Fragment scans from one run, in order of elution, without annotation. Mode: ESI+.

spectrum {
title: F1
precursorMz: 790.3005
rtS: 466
   mass/charge             RA
-----------------------------
       70.0688           0.10
      127.0935           0.10
      155.0901           0.26
      199.0356           0.06
      227.0323           0.07
      229.1676           1.00
      230.1707           0.12
      261.0218           0.34
      302.1673           0.05
      530.3276           0.06
}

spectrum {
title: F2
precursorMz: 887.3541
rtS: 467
   mass/charge             RA
-----------------------------
      217.1460           0.15
      229.1677           0.58
      245.1423           0.22
      261.0219           0.80
      262.0249           0.09
      263.0183           0.08
      286.1927           0.25
      330.0834           0.14
      383.2507           1.00
      384.2538           0.18
}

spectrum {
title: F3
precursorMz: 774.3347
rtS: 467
   mass/charge             RA
-----------------------------
       70.0692           0.14
      116.0770           0.14
      183.1597           0.36
      211.1564           0.33
      229.1678           0.15
      308.0698           1.00
      309.0715           0.15
      326.2260           0.09
      336.0660           0.15
      449.1575           0.09
}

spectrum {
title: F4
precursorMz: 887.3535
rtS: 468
   mass/charge             RA
-----------------------------
      155.0906           0.08
      217.1461           0.15
      229.1680           0.61
      245.1426           0.20
      261.0224           0.81
      262.0251           0.09
      286.1930           0.25
      330.0842           0.13
      383.2514           1.00
      384.2546           0.16
}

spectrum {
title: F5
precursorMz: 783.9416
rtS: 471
   mass/charge             RA
-----------------------------
       70.0689           0.19
       86.1010           0.10
      229.1679           0.26
      244.1431           0.09
      245.1269           1.00
      246.1295           0.10
      344.2022           0.26
      583.3548           0.12
      641.4098           0.16
      738.4937           0.17
}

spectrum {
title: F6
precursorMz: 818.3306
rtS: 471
   mass/charge             RA
-----------------------------
       70.0691           0.13
      227.0321           0.10
      229.1667           0.08
      245.1275           0.10
      261.0219           0.69
      262.0248           0.08
      263.0177           0.08
      263.1539           0.48
      360.2122           1.00
      361.2153           0.15
}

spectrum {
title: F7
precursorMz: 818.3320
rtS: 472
   mass/charge             RA
-----------------------------
       70.0692           0.16
      227.0318           0.11
      229.1672           0.11
      245.1279           0.09
      261.0223           0.76
      262.0245           0.09
      263.0188           0.08
      263.1539           0.51
      360.2124           1.00
      361.2154           0.17
}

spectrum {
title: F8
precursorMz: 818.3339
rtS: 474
   mass/charge             RA
-----------------------------
       70.0690           0.14
      227.0323           0.11
      229.1675           0.08
      245.1287           0.10
      261.0216           0.75
      262.0246           0.09
      263.0185           0.09
      263.1538           0.55
      360.2121           1.00
      361.2149           0.19
}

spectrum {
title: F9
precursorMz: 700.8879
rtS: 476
   mass/charge             RA
-----------------------------
       70.0687           0.40
      155.0903           0.35
      183.1596           0.17
      211.1557           0.19
      229.1673           1.00
      230.1268           0.20
      286.1926           0.24
      344.2008           0.30
      383.2509           0.59
      611.3888           0.36
}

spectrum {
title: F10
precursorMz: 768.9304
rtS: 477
   mass/charge             RA
-----------------------------
       70.0692           0.13
       86.1011           0.08
      227.1161           0.10
      229.1681           0.17
      230.1267           0.08
      244.1418           0.08
      245.1273           1.00
      246.1313           0.11
      344.2022           0.16
      710.4641           0.19
}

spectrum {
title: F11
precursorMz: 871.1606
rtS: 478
   mass/charge             RA
-----------------------------
       70.0683           0.23
      227.1154           0.28
      229.1672           0.27
      230.1275           0.16
      244.1422           0.14
      245.1273           0.23
      344.2015           1.00
      345.2032           0.21
      583.3566           0.21
      653.3992           0.18
}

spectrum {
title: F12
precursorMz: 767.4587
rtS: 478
   mass/charge             RA
-----------------------------
       70.0692           0.15
       86.1012           0.08
      211.1556           0.07
      227.1153           0.07
      229.1672           0.15
      245.1271           1.00
      246.1295           0.07
      344.2011           0.16
      583.3575           0.09
      710.4612           0.14
}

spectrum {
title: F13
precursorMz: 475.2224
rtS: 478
   mass/charge             RA
-----------------------------
       70.0691           0.39
      110.0771           0.45
      199.0357           0.21
      223.1684           0.40
      227.0329           0.19
      229.1678           0.94
      230.1718           0.14
      251.1644           0.22
      261.0221           1.00
      262.0254           0.15
}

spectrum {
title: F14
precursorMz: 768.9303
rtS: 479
   mass/charge             RA
-----------------------------
       70.0693           0.14
      229.1676           0.15
      230.1268           0.10
      245.1270           1.00
      246.1304           0.13
      344.2014           0.14
      583.3596           0.09
      710.4634           0.17
      711.4673           0.07
      767.1498           0.09
}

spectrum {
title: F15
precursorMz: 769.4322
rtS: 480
   mass/charge             RA
-----------------------------
       70.0689           0.15
      211.1550           0.08
      229.1674           0.13
      230.1259           0.09
      245.1275           1.00
      246.1300           0.08
      344.2018           0.13
      583.3577           0.09
      710.4626           0.15
      767.4841           0.09
}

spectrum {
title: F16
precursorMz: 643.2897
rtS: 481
   mass/charge             RA
-----------------------------
       70.0690           0.10
      227.0322           0.06
      245.1269           1.00
      246.1301           0.11
      261.0219           0.39
      262.0251           0.05
      263.0183           0.05
      342.2005           0.09
      455.2905           0.06
      583.3563           0.04
}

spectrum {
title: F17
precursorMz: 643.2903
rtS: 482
   mass/charge             RA
-----------------------------
       70.0689           0.10
      227.0322           0.06
      245.1271           1.00
      246.1305           0.11
      261.0222           0.41
      262.0247           0.05
      263.0183           0.05
      342.2010           0.09
      455.2919           0.07
      583.3578           0.05
}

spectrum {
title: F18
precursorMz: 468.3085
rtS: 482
   mass/charge             RA
-----------------------------
       70.0325           0.28
      159.0849           0.17
      264.2468           0.09
      282.2583           0.16
      307.2910           0.17
      316.2462           0.31
      333.2720           0.25
      351.2841           0.14
      379.2798           1.00
      380.2845           0.23
}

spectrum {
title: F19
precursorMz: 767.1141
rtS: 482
   mass/charge             RA
-----------------------------
       70.0687           0.11
       86.1013           0.08
      227.1149           0.06
      228.1481           0.08
      229.1675           0.07
      245.1270           1.00
      246.1292           0.09
      344.2017           0.12
      583.3574           0.10
      710.4644           0.18
}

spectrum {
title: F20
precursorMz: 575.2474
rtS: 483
   mass/charge             RA
-----------------------------
       70.0689           0.21
      199.0353           0.18
      217.1459           0.15
      227.0327           0.21
      229.1676           0.60
      245.1425           0.12
      261.0219           1.00
      262.0252           0.13
      263.0180           0.13
      383.2505           0.23
}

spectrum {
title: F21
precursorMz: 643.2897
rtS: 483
   mass/charge             RA
-----------------------------
       70.0688           0.10
      227.0322           0.06
      245.1269           1.00
      246.1301           0.12
      261.0219           0.44
      262.0249           0.05
      263.0183           0.05
      342.2003           0.10
      455.2906           0.06
      583.3564           0.05
}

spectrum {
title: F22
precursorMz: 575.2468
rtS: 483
   mass/charge             RA
-----------------------------
       70.0687           0.21
      199.0358           0.19
      217.1456           0.14
      227.0320           0.18
      229.1676           0.56
      261.0218           1.00
      262.0252           0.11
      263.0188           0.13
      286.1925           0.11
      383.2503           0.27
}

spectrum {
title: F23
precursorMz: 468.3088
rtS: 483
   mass/charge             RA
-----------------------------
       70.0324           0.45
      159.0852           0.16
      264.2474           0.13
      282.2593           0.25
      307.2916           0.16
      316.2452           0.36
      333.2725           0.28
      351.2835           0.18
      379.2805           1.00
      380.2848           0.26
}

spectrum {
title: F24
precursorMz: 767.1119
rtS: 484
   mass/charge             RA
-----------------------------
       70.0690           0.14
       86.1009           0.08
      229.1680           0.22
      245.1269           1.00
      246.1312           0.07
      261.0224           0.14
      344.2009           0.13
      455.2922           0.07
      583.3576           0.09
      710.4633           0.15
}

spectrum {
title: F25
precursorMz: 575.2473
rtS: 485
   mass/charge             RA
-----------------------------
       70.0690           0.20
      199.0357           0.18
      217.1461           0.13
      227.0326           0.21
      229.1677           0.52
      245.1423           0.10
      261.0219           1.00
      262.0246           0.12
      263.0184           0.13
      383.2512           0.22
}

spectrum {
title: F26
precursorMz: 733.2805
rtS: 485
   mass/charge             RA
-----------------------------
       70.0690           0.19
      199.0358           0.13
      217.1465           0.21
      227.0319           0.16
      229.1675           1.00
      230.1704           0.10
      245.1421           0.11
      261.0217           0.84
      262.0247           0.09
      263.0182           0.07
}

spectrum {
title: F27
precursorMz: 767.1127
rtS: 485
   mass/charge             RA
-----------------------------
       70.0692           0.19
       86.1017           0.12
      227.1150           0.13
      229.1676           1.00
      230.1699           0.13
      245.1270           0.83
      261.0219           0.50
      344.2020           0.20
      710.4625           0.14
      765.3444           0.32
}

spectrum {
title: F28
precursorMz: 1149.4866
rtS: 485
   mass/charge             RA
-----------------------------
      229.1675           0.13
      245.1416           0.10
      261.0219           0.25
      263.1539           0.07
      344.2010           0.06
      360.2119           0.08
      383.2506           1.00
      384.2542           0.19
      627.3854           0.20
      628.3886           0.07
}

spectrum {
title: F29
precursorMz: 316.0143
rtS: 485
   mass/charge             RA
-----------------------------
      161.0383           0.09
      194.0197           0.27
      222.0165           0.55
      223.0246           1.00
      224.0290           0.18
      251.0209           0.24
      269.0340           0.19
      270.0232           0.29
      298.0190           0.12
}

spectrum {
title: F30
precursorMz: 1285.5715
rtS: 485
   mass/charge             RA
-----------------------------
      245.1291           0.10
      261.0217           0.45
      342.1987           0.13
      455.2900           0.14
      583.3561           0.26
      781.5029           0.23
      827.4774           1.00
      828.4788           0.40
     1025.6246           0.21
     1026.6266           0.15
}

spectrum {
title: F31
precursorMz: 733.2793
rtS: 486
   mass/charge             RA
-----------------------------
       70.0689           0.16
      199.0358           0.12
      217.1455           0.20
      227.0321           0.16
      229.1676           1.00
      230.1710           0.10
      245.1425           0.11
      261.0219           0.75
      262.0246           0.09
      263.0183           0.07
}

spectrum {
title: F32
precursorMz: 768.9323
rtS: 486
   mass/charge             RA
-----------------------------
       70.0688           0.22
      229.1678           1.00
      230.1707           0.28
      245.1270           0.54
      261.0217           0.34
      262.0257           0.16
      263.0181           0.26
      766.3479           0.28
      767.1543           0.19
      767.3442           0.27
}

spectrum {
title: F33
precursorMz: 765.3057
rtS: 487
   mass/charge             RA
-----------------------------
       70.0687           0.18
      199.0361           0.12
      227.0319           0.18
      229.1674           1.00
      230.1706           0.12
      249.1742           0.10
      261.0217           0.77
      262.0241           0.09
      263.0188           0.08
      505.3303           0.07
}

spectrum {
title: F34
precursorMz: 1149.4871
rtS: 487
   mass/charge             RA
-----------------------------
      217.1453           0.07
      229.1677           0.17
      245.1411           0.11
      261.0217           0.30
      344.2011           0.08
      360.2123           0.09
      383.2505           1.00
      384.2530           0.17
      627.3843           0.22
      628.3874           0.09
}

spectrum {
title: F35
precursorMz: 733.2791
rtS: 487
   mass/charge             RA
-----------------------------
       70.0688           0.16
      199.0355           0.13
      217.1458           0.21
      227.0320           0.18
      229.1674           1.00
      230.1713           0.11
      245.1420           0.10
      261.0219           0.76
      262.0249           0.09
      263.0185           0.08
}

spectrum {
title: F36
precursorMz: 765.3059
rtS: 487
   mass/charge             RA
-----------------------------
       70.0689           0.16
      136.0835           0.07
      199.0364           0.11
      227.0321           0.17
      229.1675           1.00
      230.1711           0.11
      249.1741           0.09
      261.0218           0.77
      262.0243           0.08
      505.3297           0.07
}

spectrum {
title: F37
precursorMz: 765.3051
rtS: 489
   mass/charge             RA
-----------------------------
       70.0687           0.13
      136.0828           0.07
      199.0359           0.13
      227.0321           0.17
      229.1673           1.00
      230.1709           0.11
      249.1737           0.10
      261.0216           0.81
      262.0245           0.09
      263.0181           0.08
}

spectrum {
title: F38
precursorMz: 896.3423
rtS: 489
   mass/charge             RA
-----------------------------
       70.0689           0.13
      227.0321           0.13
      233.1414           0.73
      261.0216           1.00
      261.1379           0.85
      261.1736           0.14
      262.0244           0.11
      262.1414           0.12
      279.1495           0.15
      376.2077           0.33
}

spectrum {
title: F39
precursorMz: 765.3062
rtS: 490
   mass/charge             RA
-----------------------------
       70.0690           0.12
      136.0834           0.06
      199.0357           0.12
      227.0324           0.16
      229.1674           1.00
      230.1711           0.10
      249.1742           0.08
      261.0218           0.76
      262.0245           0.09
      263.0186           0.06
}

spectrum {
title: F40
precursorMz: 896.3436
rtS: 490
   mass/charge             RA
-----------------------------
       70.0690           0.11
      227.0322           0.12
      233.1416           0.71
      261.0217           1.00
      261.1381           0.87
      261.1736           0.14
      262.0247           0.11
      262.1413           0.12
      279.1503           0.15
      376.2084           0.32
}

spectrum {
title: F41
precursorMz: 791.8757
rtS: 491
   mass/charge             RA
-----------------------------
       70.0688           0.20
       86.1008           0.11
      211.1561           0.08
      229.1676           0.68
      244.1437           0.09
      245.1268           1.00
      246.1290           0.09
      261.0214           0.26
      496.3409           0.07
      790.3433           0.19
}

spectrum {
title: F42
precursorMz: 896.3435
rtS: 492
   mass/charge             RA
-----------------------------
       70.0688           0.14
      227.0321           0.11
      233.1415           0.75
      261.0217           1.00
      261.1378           0.89
      261.1734           0.14
      262.0245           0.11
      262.1411           0.12
      279.1497           0.15
      376.2080           0.33
}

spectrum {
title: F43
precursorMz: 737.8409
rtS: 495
   mass/charge             RA
-----------------------------
       70.0688           0.30
      183.1593           0.08
      213.0984           0.09
      229.1673           0.27
      230.1263           1.00
      231.1292           0.13
      245.1392           0.10
      261.0222           0.36
      337.2430           0.11
      344.2026           0.08
}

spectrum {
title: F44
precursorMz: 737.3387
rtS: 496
   mass/charge             RA
-----------------------------
       70.0685           0.19
      183.1594           0.10
      217.1446           0.09
      229.1679           0.33
      230.1264           1.00
      231.1295           0.10
      245.1289           0.14
      261.0217           0.36
      344.1987           0.10
      735.3223           0.10
}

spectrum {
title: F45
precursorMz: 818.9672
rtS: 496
   mass/charge             RA
-----------------------------
       70.0688           0.17
      227.1151           0.43
      229.1674           0.27
      245.1270           0.17
      261.0215           0.23
      344.2013           1.00
      345.2045           0.16
      360.2125           0.33
      710.4647           0.30
      711.4644           0.15
}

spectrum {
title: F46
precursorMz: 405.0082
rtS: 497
   mass/charge             RA
-----------------------------
      252.9821           0.09
      253.9908           0.09
      254.9972           0.06
      268.0076           0.13
      271.9484           0.10
      286.9722           1.00
      287.9760           0.17
      288.9702           0.11
      301.9965           0.21
      303.0023           0.08
}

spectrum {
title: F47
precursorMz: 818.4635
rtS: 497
   mass/charge             RA
-----------------------------
       70.0689           0.17
      199.1184           0.14
      227.1151           0.37
      229.1675           0.18
      245.1275           0.11
      344.2008           1.00
      345.2031           0.15
      360.2110           0.14
      710.4627           0.25
      711.4660           0.13
}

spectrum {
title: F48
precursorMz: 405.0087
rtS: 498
   mass/charge             RA
-----------------------------
      235.0243           0.08
      252.9822           0.12
      253.9892           0.06
      268.0066           0.12
      271.9482           0.09
      286.9718           1.00
      287.9762           0.17
      288.9714           0.08
      301.9962           0.28
      303.0023           0.08
}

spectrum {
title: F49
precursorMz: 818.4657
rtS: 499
   mass/charge             RA
-----------------------------
       70.0688           0.10
      199.1190           0.15
      211.1560           0.09
      227.1152           0.32
      229.1306           0.10
      229.1669           0.16
      344.2009           1.00
      345.2040           0.16
      710.4646           0.28
      711.4664           0.10
}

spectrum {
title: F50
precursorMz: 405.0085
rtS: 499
   mass/charge             RA
-----------------------------
      235.0275           0.06
      252.9839           0.10
      253.9891           0.05
      268.0055           0.13
      271.9483           0.09
      286.9724           1.00
      287.9757           0.17
      288.9689           0.11
      301.9965           0.30
      303.0016           0.07
}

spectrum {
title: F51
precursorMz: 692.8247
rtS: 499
   mass/charge             RA
-----------------------------
       70.0686           0.22
       86.1009           0.09
      101.0759           0.09
      229.1672           0.35
      230.1263           0.11
      244.1432           0.08
      245.1271           1.00
      246.1309           0.09
      261.0225           0.35
      344.1997           0.08
}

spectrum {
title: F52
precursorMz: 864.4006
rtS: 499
   mass/charge             RA
-----------------------------
       70.0689           0.12
      169.1428           0.12
      229.1676           0.13
      244.1428           1.00
      245.1437           0.12
      284.0928           0.68
      312.0902           0.23
      397.1843           0.47
      425.1796           0.55
      426.1833           0.13
}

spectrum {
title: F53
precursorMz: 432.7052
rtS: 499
   mass/charge             RA
-----------------------------
       70.0685           0.51
      130.0576           0.13
      147.0842           0.27
      227.1144           0.12
      244.1430           1.00
      284.0930           0.73
      285.0949           0.13
      312.0898           0.28
      397.1841           0.26
      425.1813           0.13
}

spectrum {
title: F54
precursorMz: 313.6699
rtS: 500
   mass/charge             RA
-----------------------------
       70.0688           0.51
       86.1008           0.15
      116.0769           1.00
      188.0557           0.30
      205.0823           0.09
      206.0681           0.11
      217.0849           0.07
      231.1363           0.13
      273.1498           0.48
      301.1464           0.33
}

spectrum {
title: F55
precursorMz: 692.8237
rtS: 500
   mass/charge             RA
-----------------------------
       70.0688           0.27
       86.1013           0.10
      116.0768           0.08
      229.1676           0.44
      230.1257           0.11
      244.1428           0.07
      245.1269           1.00
      246.1292           0.08
      261.0214           0.35
      344.2011           0.10
}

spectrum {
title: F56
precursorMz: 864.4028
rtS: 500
   mass/charge             RA
-----------------------------
       70.0689           0.21
      227.1155           0.12
      229.1669           0.18
      244.1426           1.00
      245.1436           0.14
      284.0932           0.64
      312.0892           0.34
      397.1839           0.38
      425.1803           0.47
      426.1839           0.12
}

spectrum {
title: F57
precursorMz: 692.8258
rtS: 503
   mass/charge             RA
-----------------------------
       70.0686           0.18
      199.1187           0.16
      227.1151           0.28
      229.1672           0.26
      230.1269           0.11
      261.0216           0.73
      342.1992           0.12
      344.2003           1.00
      345.2040           0.16
      583.3578           0.10
}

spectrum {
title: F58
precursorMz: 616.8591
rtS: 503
   mass/charge             RA
-----------------------------
       70.0686           0.16
      155.0889           0.04
      183.1606           0.04
      211.1556           0.06
      229.1673           1.00
      230.1706           0.14
      261.0219           0.06
      530.3253           0.06
      586.8724           0.17
      587.3725           0.13
}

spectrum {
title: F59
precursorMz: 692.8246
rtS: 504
   mass/charge             RA
-----------------------------
       70.0692           0.15
      199.1190           0.20
      227.1157           0.33
      229.1312           0.12
      229.1684           0.12
      261.0219           0.78
      342.1999           0.12
      344.2008           1.00
      345.2040           0.18
      583.3557           0.12
}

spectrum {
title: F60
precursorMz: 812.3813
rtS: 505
   mass/charge             RA
-----------------------------
       70.0687           0.14
       86.1009           0.11
      183.1595           0.18
      211.1555           0.43
      227.0325           0.07
      229.1675           1.00
      230.1702           0.12
      261.0217           0.56
      324.2456           0.10
      552.4066           0.07
}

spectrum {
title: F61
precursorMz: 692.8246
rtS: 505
   mass/charge             RA
-----------------------------
       70.0688           0.11
      199.1190           0.16
      227.1152           0.31
      229.1314           0.11
      261.0216           0.71
      263.0184           0.11
      342.2005           0.12
      344.2006           1.00
      345.2039           0.17
      583.3563           0.12
}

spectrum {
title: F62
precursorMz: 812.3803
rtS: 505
   mass/charge             RA
-----------------------------
       70.0687           0.14
       86.1011           0.08
      183.1596           0.18
      211.1559           0.50
      212.1592           0.07
      229.1671           1.00
      230.1709           0.12
      261.0213           0.55
      324.2466           0.10
      552.4065           0.08
}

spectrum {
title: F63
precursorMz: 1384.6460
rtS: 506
   mass/charge             RA
-----------------------------
      261.0223           0.21
      455.2889           0.09
      583.3566           0.25
      781.5032           0.25
      926.5485           1.00
      927.5518           0.53
      928.5552           0.13
     1124.6957           0.37
     1125.6986           0.29
     1126.7013           0.08
}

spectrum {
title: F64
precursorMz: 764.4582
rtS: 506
   mass/charge             RA
-----------------------------
       70.0688           0.23
       86.1011           0.11
      147.0843           0.13
      169.1435           0.06
      229.1679           0.16
      230.1259           0.06
      244.1425           1.00
      245.1451           0.15
      261.0220           0.11
      440.2743           0.16
}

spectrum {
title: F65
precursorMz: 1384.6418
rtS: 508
   mass/charge             RA
-----------------------------
      261.0214           0.21
      472.2646           0.11
      583.3564           0.22
      781.5034           0.24
      782.5084           0.09
      926.5482           1.00
      927.5521           0.47
      928.5547           0.13
     1124.6984           0.41
     1125.6995           0.22
}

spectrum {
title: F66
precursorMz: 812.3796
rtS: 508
   mass/charge             RA
-----------------------------
       70.0687           0.16
       86.1007           0.10
      183.1594           0.16
      211.1555           0.42
      229.1670           1.00
      230.1726           0.11
      261.0216           0.46
      324.2455           0.12
      360.2115           0.07
      552.4069           0.07
}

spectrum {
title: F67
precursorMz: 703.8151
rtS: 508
   mass/charge             RA
-----------------------------
      199.0358           0.12
      227.0318           0.18
      229.1674           0.25
      230.1274           0.12
      245.1276           0.11
      261.0210           1.00
      262.0237           0.15
      263.0170           0.15
      376.0880           0.25
      447.1637           0.14
}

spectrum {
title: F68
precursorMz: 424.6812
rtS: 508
   mass/charge             RA
-----------------------------
       70.0687           0.18
      116.0768           0.36
      122.0781           0.25
      183.1593           0.19
      199.0355           0.28
      212.0074           0.14
      227.0318           0.21
      235.1681           0.19
      261.0213           1.00
      263.1652           0.21
}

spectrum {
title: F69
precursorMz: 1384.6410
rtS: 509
   mass/charge             RA
-----------------------------
      261.0215           0.24
      455.2898           0.09
      472.2658           0.12
      583.3568           0.28
      781.5045           0.25
      926.5485           1.00
      927.5505           0.47
      928.5539           0.11
     1124.6948           0.45
     1125.6978           0.22
}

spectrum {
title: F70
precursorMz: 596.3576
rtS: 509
   mass/charge             RA
-----------------------------
       70.0323           0.51
       70.0689           0.16
       74.0270           0.15
       82.0696           0.19
      127.0939           0.10
      128.0775           1.00
      145.1048           0.48
      197.1026           0.27
      229.1667           0.17
      388.2702           0.09
}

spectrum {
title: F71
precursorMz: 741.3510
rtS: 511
   mass/charge             RA
-----------------------------
       70.0687           0.15
       86.1007           0.09
      229.1673           0.11
      245.1262           1.00
      246.1296           0.15
      261.0211           0.13
      296.2128           0.07
      583.3531           0.05
      619.3260           0.05
      655.2993           0.05
}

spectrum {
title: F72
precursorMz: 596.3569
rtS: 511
   mass/charge             RA
-----------------------------
       70.0324           0.46
       70.0690           0.20
       74.0278           0.17
       82.0693           0.21
      116.0769           0.11
      128.0771           1.00
      145.1052           0.38
      197.1027           0.21
      229.1664           0.23
      400.2925           0.11
}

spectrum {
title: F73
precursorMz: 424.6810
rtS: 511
   mass/charge             RA
-----------------------------
       70.0688           0.18
      116.0766           0.31
      122.0783           0.25
      183.1595           0.21
      199.0357           0.29
      212.0074           0.17
      227.0321           0.21
      235.1678           0.20
      261.0212           1.00
      263.1645           0.23
}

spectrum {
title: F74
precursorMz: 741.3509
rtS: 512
   mass/charge             RA
-----------------------------
       70.0688           0.12
       86.1011           0.10
      101.0759           0.05
      229.1672           0.08
      245.1265           1.00
      246.1297           0.11
      261.0207           0.12
      296.2131           0.08
      395.2863           0.05
      655.3032           0.04
}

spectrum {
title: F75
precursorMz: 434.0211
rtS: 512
   mass/charge             RA
-----------------------------
      261.0209           0.08
      373.0093           0.34
      374.0124           0.10
      375.0253           0.43
      376.0288           0.10
      388.0339           1.00
      389.0386           0.22
      401.0078           0.15
      416.0307           0.19
      419.0198           0.19
}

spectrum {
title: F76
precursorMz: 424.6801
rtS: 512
   mass/charge             RA
-----------------------------
       70.0687           0.16
      116.0767           0.37
      122.0776           0.22
      183.1590           0.20
      199.0352           0.29
      212.0070           0.17
      227.0318           0.23
      235.1677           0.17
      261.0214           1.00
      263.1652           0.17
}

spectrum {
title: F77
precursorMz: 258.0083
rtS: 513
   mass/charge             RA
-----------------------------
      181.0111           0.07
      182.0188           0.09
      197.0076           0.02
      209.0076           0.08
      210.0156           1.00
      211.0190           0.16
      212.0107           0.08
      242.9975           0.17
}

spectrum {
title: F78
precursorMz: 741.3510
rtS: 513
   mass/charge             RA
-----------------------------
       70.0685           0.11
       84.0488           0.05
       86.1009           0.10
      229.1672           0.09
      245.1266           1.00
      246.1298           0.11
      261.0208           0.17
      296.2135           0.06
      342.2001           0.05
      655.3010           0.05
}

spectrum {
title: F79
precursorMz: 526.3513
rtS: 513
   mass/charge             RA
-----------------------------
       70.0324           0.33
       70.0685           0.39
       72.0843           1.00
       89.1117           0.91
      115.0921           0.23
      116.0769           0.21
      141.1094           0.99
      158.1372           0.34
      230.0424           0.17
      263.2152           0.19
}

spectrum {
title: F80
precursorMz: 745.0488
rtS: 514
   mass/charge             RA
-----------------------------
       70.0688           0.18
      229.1678           0.30
      244.1441           0.10
      245.1266           1.00
      246.1279           0.16
      261.0217           0.34
      342.2001           0.10
      583.3586           0.12
      742.3890           0.11
      742.8906           0.09
}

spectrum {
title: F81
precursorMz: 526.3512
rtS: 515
   mass/charge             RA
-----------------------------
       70.0330           0.18
       70.0687           0.16
       72.0844           0.76
       89.1120           0.59
       98.0654           0.18
      141.1099           1.00
      158.1375           0.33
      229.1676           0.21
      263.2144           0.14
      494.0684           0.14
}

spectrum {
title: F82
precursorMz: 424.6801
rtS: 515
   mass/charge             RA
-----------------------------
       70.0688           0.27
      116.0768           0.40
      122.0778           0.23
      183.1593           0.20
      199.0354           0.30
      212.0075           0.15
      227.0321           0.27
      235.1672           0.18
      261.0214           1.00
      263.1643           0.22
}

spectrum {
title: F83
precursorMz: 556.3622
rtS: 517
   mass/charge             RA
-----------------------------
       70.0321           0.15
       70.0686           0.50
       88.0806           0.70
      105.1079           1.00
      116.0781           0.14
      157.1045           0.22
      174.1338           0.16
      263.1540           0.22
      295.1815           0.14
      360.2105           0.50
}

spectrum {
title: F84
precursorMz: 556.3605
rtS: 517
   mass/charge             RA
-----------------------------
       70.0323           0.13
       70.0690           0.47
       88.0805           0.75
      105.1078           1.00
      156.1212           0.11
      157.1052           0.19
      174.1332           0.16
      263.1526           0.15
      295.1811           0.11
      360.2117           0.28
}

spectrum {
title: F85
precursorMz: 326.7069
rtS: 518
   mass/charge             RA
-----------------------------
       70.0688           0.18
       84.0853           1.00
       86.1012           0.09
      129.1090           0.41
      130.0928           0.47
      147.1209           0.20
      169.1414           0.06
      185.1752           0.13
      244.1437           0.17
}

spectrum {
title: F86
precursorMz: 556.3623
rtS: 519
   mass/charge             RA
-----------------------------
       70.0326           0.13
       70.0689           0.29
       88.0803           0.79
      105.1078           1.00
      156.1217           0.10
      157.1058           0.12
      174.1338           0.17
      263.1530           0.08
      360.2122           0.09
      393.3326           0.05
}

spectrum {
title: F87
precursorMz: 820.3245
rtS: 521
   mass/charge             RA
-----------------------------
       70.0686           0.17
      116.0769           0.16
      183.1590           0.41
      211.1556           0.42
      229.1675           0.21
      326.2251           0.09
      354.0597           1.00
      355.0624           0.17
      356.0581           0.11
      382.0561           0.12
}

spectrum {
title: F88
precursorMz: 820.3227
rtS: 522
   mass/charge             RA
-----------------------------
       70.0685           0.13
      116.0765           0.15
      183.1591           0.48
      211.1554           0.40
      229.1670           0.14
      326.2244           0.10
      354.0591           1.00
      355.0616           0.18
      356.0568           0.12
      382.0551           0.12
}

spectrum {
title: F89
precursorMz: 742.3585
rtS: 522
   mass/charge             RA
-----------------------------
       70.0684           0.22
      227.1149           0.20
      229.1668           1.00
      230.1709           0.20
      245.1265           0.17
      261.0212           0.35
      273.1495           0.33
      301.1459           0.39
      344.2007           0.59
      740.4572           0.18
}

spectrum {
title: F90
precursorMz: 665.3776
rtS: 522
   mass/charge             RA
-----------------------------
       70.0321           0.35
       70.0681           0.20
      128.0774           0.74
      139.0573           1.00
      145.1051           0.67
      153.0738           0.13
      197.1028           0.20
      214.1309           0.19
      229.1675           0.28
      244.1426           0.14
}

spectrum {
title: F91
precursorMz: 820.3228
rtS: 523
   mass/charge             RA
-----------------------------
       70.0691           0.11
      116.0765           0.14
      183.1592           0.41
      211.1557           0.41
      229.1671           0.12
      326.2256           0.09
      354.0590           1.00
      355.0616           0.16
      356.0555           0.10
      382.0560           0.13
}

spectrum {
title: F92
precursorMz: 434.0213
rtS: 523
   mass/charge             RA
-----------------------------
       70.0687           0.20
      244.1422           0.35
      284.0925           0.26
      373.0094           0.55
      386.0373           0.13
      388.0338           1.00
      389.0379           0.19
      401.0066           0.21
      416.0319           0.21
      419.0180           0.17
}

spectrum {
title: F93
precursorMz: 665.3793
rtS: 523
   mass/charge             RA
-----------------------------
       70.0321           0.36
       70.0687           0.35
      128.0773           0.75
      139.0575           1.00
      145.1048           0.71
      197.1028           0.24
      229.1671           0.35
      230.1262           0.14
      261.0211           0.18
      388.2682           0.17
}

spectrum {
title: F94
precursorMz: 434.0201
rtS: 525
   mass/charge             RA
-----------------------------
       70.0681           0.25
      244.1420           0.46
      284.0925           0.37
      373.0093           0.49
      388.0335           1.00
      389.0373           0.26
      397.1834           0.16
      401.0072           0.17
      416.0327           0.19
      419.0189           0.18
}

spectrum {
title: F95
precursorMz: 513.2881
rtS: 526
   mass/charge             RA
-----------------------------
       70.0689           0.35
      120.0869           0.11
      171.1583           0.16
      199.1546           0.18
      217.1445           0.10
      245.1267           1.00
      246.1304           0.13
      342.2003           0.14
      414.2408           0.18
      414.7427           0.10
}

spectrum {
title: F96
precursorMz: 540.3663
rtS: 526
   mass/charge             RA
-----------------------------
       70.0686           0.49
       86.1007           0.98
      103.1282           0.81
      116.0758           0.18
      155.1262           1.00
      172.1541           0.26
      215.1497           0.14
      229.0114           0.16
      230.1254           0.35
      314.0506           0.20
}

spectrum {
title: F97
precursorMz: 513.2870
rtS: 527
   mass/charge             RA
-----------------------------
       70.0687           0.37
       72.0845           0.10
      120.0867           0.14
      171.1576           0.15
      199.1539           0.15
      217.1457           0.10
      245.1268           1.00
      246.1304           0.11
      342.2006           0.13
      414.2411           0.18
}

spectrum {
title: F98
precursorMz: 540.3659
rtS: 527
   mass/charge             RA
-----------------------------
       70.0326           0.18
       70.0687           0.40
       72.0843           0.30
       86.1008           1.00
       89.1114           0.29
      103.1282           0.80
      141.1099           0.39
      155.1259           0.81
      229.0107           0.27
      230.1254           0.35
}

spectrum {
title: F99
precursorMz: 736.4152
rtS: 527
   mass/charge             RA
-----------------------------
       70.0320           0.57
       70.0689           0.41
      128.0773           0.62
      141.0730           1.00
      145.1054           0.51
      147.1207           0.52
      197.1028           0.61
      199.1181           0.42
      210.0986           0.66
      229.1673           0.56
}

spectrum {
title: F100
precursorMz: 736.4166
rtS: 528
   mass/charge             RA
-----------------------------
       70.0321           0.51
       70.0684           0.27
      128.0773           0.68
      141.0732           1.00
      145.1050           0.43
      147.1214           0.30
      197.1025           0.55
      199.1183           0.25
      210.0976           0.56
      229.1677           0.32
}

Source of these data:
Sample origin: Burkholderia
Acquired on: impact
Strain: Burkholderia cenocepacia J2315
Extract: solid-phase extraction
Genotype: wild type
Medium: LB
Title: Burkholderia trimethoprim LB
